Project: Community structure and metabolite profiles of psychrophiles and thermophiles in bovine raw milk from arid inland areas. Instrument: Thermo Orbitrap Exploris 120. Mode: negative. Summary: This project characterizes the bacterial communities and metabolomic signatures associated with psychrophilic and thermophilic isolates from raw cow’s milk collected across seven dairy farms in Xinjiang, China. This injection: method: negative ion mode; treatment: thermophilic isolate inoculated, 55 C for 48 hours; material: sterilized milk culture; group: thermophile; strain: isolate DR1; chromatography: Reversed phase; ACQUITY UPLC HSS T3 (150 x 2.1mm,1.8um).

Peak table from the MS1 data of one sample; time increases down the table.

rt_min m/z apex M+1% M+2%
0.15 116.9289 3.1e6 - -
0.18 116.9289 3.2e6 - -
0.18 117.9291 3.6e5 - -
0.28 116.9289 3.1e6 - -
0.36 116.9289 2.8e6 - -
0.37 117.9291 3.4e5 - -
0.44 116.9289 2.7e6 - -
0.63 129.0198 2.8e6 5 1
0.63 173.0097 1.4e6 7 1
0.63 216.8544 3.7e5 - -
0.64 272.9353 8.1e5 12 2
0.64 191.0204 7.7e5 8 -
0.64 294.8320 7.4e5 25 10
0.64 270.9773 3.7e5 - -
0.65 196.8858 1.8e6 - -
0.65 174.9379 1.2e6 - -
0.65 276.8429 4.3e5 - -
0.65 138.9711 2.7e5 3 -
0.66 194.9280 1.1e7 0 9
0.66 259.8402 2.8e6 - -
0.66 295.8944 5.3e5 13 5
0.66 179.8830 3.6e5 - -
0.66 260.8401 3.5e5 11 9
0.67 170.9433 3.8e5 - -
0.67 330.8427 2.8e5 - -
0.67 112.9377 3.4e5 - -
0.68 210.0049 7.5e5 9 1
0.69 232.9401 3.5e5 - -
0.70 116.9289 4.8e5 - -
0.70 294.8320 3.6e5 26 9
0.70 194.9065 1.8e6 - -
0.70 195.9063 2.9e5 6 -
0.71 299.0815 7.0e5 10 -
0.71 356.8827 3.2e5 - -
0.71 133.0147 6.2e6 4 1
0.71 173.0460 2.1e6 7 -
0.71 239.0568 1.5e6 13 -
0.71 258.9925 5.3e5 - -
0.71 209.0228 5.1e5 - -
0.71 236.9887 5.0e5 - -
